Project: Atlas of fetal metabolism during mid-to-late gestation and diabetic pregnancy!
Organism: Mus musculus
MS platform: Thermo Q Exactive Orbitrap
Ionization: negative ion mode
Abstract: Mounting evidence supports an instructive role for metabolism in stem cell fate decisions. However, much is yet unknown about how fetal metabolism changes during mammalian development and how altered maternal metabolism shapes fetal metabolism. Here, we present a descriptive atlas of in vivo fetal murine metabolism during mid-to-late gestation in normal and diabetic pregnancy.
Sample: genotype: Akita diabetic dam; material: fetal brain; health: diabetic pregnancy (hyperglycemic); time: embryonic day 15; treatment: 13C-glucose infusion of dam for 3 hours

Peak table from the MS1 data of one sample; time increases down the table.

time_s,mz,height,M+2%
366,112.0389,2.0e4,-
366,311.1143,1.8e4,-
366,86.0233,1.7e4,-
369,245.1134,1.3e5,-
369,362.1016,1.1e5,-
369,227.1026,8.2e4,-
369,363.1528,8.1e4,-
369,356.0646,7.5e4,-
369,339.1912,7.0e4,-
369,236.0766,6.9e4,-
369,175.0712,4.8e4,-
369,159.0397,4.2e4,-
369,338.0542,3.3e4,-
369,238.0495,3.2e4,-
369,552.2576,3.2e4,-
369,193.0342,2.8e4,-
369,342.1182,2.6e4,-
369,187.0598,2.5e4,-
369,331.0697,2.1e4,-
369,94.9760,1.8e4,-
372,182.8970,1.2e5,-
372,141.0655,6.1e4,-
372,502.2755,5.7e4,-
372,88.0025,4.1e4,-
372,184.8933,4.0e4,-
372,94.9545,3.6e4,-
372,361.1243,3.3e4,-
372,191.0906,2.9e4,-
372,524.2571,2.4e4,-
372,256.0850,1.6e4,-
375,141.0154,1.2e5,-
375,355.0508,1.1e5,-
375,365.1190,9.6e4,-
375,182.9876,9.5e4,-
375,325.0402,8.7e4,-
375,327.1584,8.1e4,-
375,347.1087,8.0e4,-
375,178.1073,7.0e4,-
375,204.0867,5.0e4,-
375,120.0652,4.2e4,-
375,206.1021,3.8e4,-
375,356.1189,3.5e4,-
375,222.0098,3.2e4,-
375,100.9961,2.8e4,-
375,201.1233,2.5e4,-
375,161.0554,2.3e4,-
375,193.0706,2.2e4,-
375,101.0338,2.1e4,-
375,304.1008,2.1e4,-
375,97.0256,1.9e4,-
375,200.0020,1.8e4,-
375,352.1238,1.6e4,-
378,309.0455,2.3e5,-
378,158.1172,2.3e5,-
378,73.0280,1.7e5,-
378,262.1289,1.6e5,-
378,99.0437,1.5e5,-
378,135.0242,1.3e5,-
378,135.0338,1.2e5,-
378,326.0718,1.2e5,-
378,160.0965,1.2e5,-
378,203.1027,9.4e4,-
378,185.0055,9.0e4,-
378,83.0124,8.5e4,-
378,383.2024,8.4e4,-
378,135.0504,7.5e4,-
378,135.0484,6.6e4,-
378,353.1557,6.3e4,-
378,225.0370,5.8e4,-
378,135.0059,4.8e4,-
378,381.2232,4.6e4,-
378,544.3071,4.5e4,-
378,542.3277,3.4e4,-
378,191.0549,3.4e4,-
378,94.9693,3.1e4,-
378,224.9982,3.1e4,-
378,195.0738,2.8e4,-
378,249.1487,1.8e4,-
381,135.0711,2.0e5,-
381,135.0458,1.8e5,-
381,137.0326,1.7e5,-
381,135.0230,1.6e5,-
381,345.1027,1.1e5,-
381,278.0557,1.1e5,-
381,296.1341,6.4e4,-
381,197.0210,4.4e4,-
381,135.0353,4.3e4,-
381,157.0104,4.1e4,-
381,173.0809,4.1e4,-
381,326.0877,3.8e4,-
381,293.0484,3.4e4,-
381,343.0869,3.2e4,-
381,345.0665,2.4e4,-
381,222.1862,2.3e4,-
381,168.0170,2.2e4,-
381,158.1254,1.6e4,-
384,322.0814,1.4e5,-
384,142.9158,9.1e4,-
384,335.0494,7.9e4,-
384,353.0885,6.4e4,-
384,437.0687,5.4e4,-
384,367.1041,5.3e4,-
384,329.0983,4.5e4,-
384,267.0245,4.4e4,-
384,406.1471,3.6e4,-
384,94.9892,3.0e4,-
384,101.0502,2.3e4,-
384,331.0523,2.2e4,-
384,332.1242,2.0e4,-
384,284.1245,1.9e4,-
384,186.1127,1.5e4,-
388,135.0695,2.0e5,-
388,80.9154,1.9e5,-
388,307.0662,1.4e5,-
388,146.0808,1.4e5,-
388,183.0296,1.3e5,-
388,140.9178,7.8e4,-
388,205.0365,6.0e4,-
388,158.9816,4.1e4,-
388,95.0036,3.6e4,-
388,252.0539,3.5e4,-
388,309.0625,2.7e4,-
388,361.0059,2.7e4,-
388,178.0707,2.6e4,-
388,357.0314,1.8e4,-
391,199.8039,2.4e5,-
391,160.8406,2.2e5,-
391,78.9174,1.7e5,-
391,359.0471,1.2e5,-
391,198.0704,1.1e5,-
391,218.0422,1.0e5,-
391,164.8348,8.2e4,-
391,252.9347,7.4e4,-
391,254.9324,6.9e4,-
391,357.0664,6.3e4,-
391,269.9612,5.9e4,-
391,282.1187,5.6e4,-
391,271.9593,5.6e4,-
391,159.5411,5.4e4,-
391,272.0537,5.4e4,-
391,90.9699,5.2e4,-
391,377.0575,4.9e4,-
391,257.8185,4.9e4,-
391,192.9872,4.8e4,-
391,134.8932,4.7e4,-
391,201.8007,4.2e4,-
391,283.0290,4.1e4,-
391,220.0388,3.9e4,-
391,411.0811,3.5e4,-
391,94.9916,3.3e4,-
391,224.0117,3.2e4,-
391,265.0016,3.1e4,-
391,188.0665,2.7e4,-
391,134.0457,2.3e4,-
391,253.0921,1.9e4,-
394,162.8377,2.0e5,-
394,92.9265,1.0e5,-
394,252.8832,8.3e4,-
394,94.9236,7.7e4,-
394,254.8813,7.3e4,-
394,132.8664,6.6e4,-
394,96.9580,5.0e4,-
394,134.8636,4.7e4,-
394,227.0046,4.7e4,-
394,330.9180,4.5e4,-
394,255.8214,4.4e4,-
394,312.9074,3.9e4,-
394,96.9716,3.4e4,-
394,211.0825,3.0e4,-
394,219.0357,2.8e4,-
394,226.9372,2.7e4,-
394,74.9605,2.5e4,-
397,347.1019,1.2e5,-
397,182.9377,8.6e4,-
397,96.9428,5.9e4,-
397,227.0348,5.3e4,-
397,180.9899,5.2e4,-
397,239.1141,5.1e4,-
397,327.0855,4.8e4,-
397,304.0150,3.4e4,-
400,256.1127,1.7e5,-
400,253.1025,1.4e5,-
400,572.0783,1.3e5,-
400,324.0973,8.1e4,-
400,214.9954,7.1e4,-
400,317.1079,7.0e4,-
400,226.9586,6.7e4,-
400,348.0863,6.4e4,-
400,355.1044,6.4e4,-
400,305.0441,6.3e4,-
400,364.9838,4.8e4,-
400,196.0639,3.8e4,-
400,267.0175,3.7e4,-
400,184.9329,3.6e4,-
400,285.5357,3.5e4,-
400,337.0404,3.4e4,-
400,216.9926,3.4e4,-
400,358.1246,3.2e4,-
400,289.0790,3.2e4,-
400,285.1197,2.8e4,-
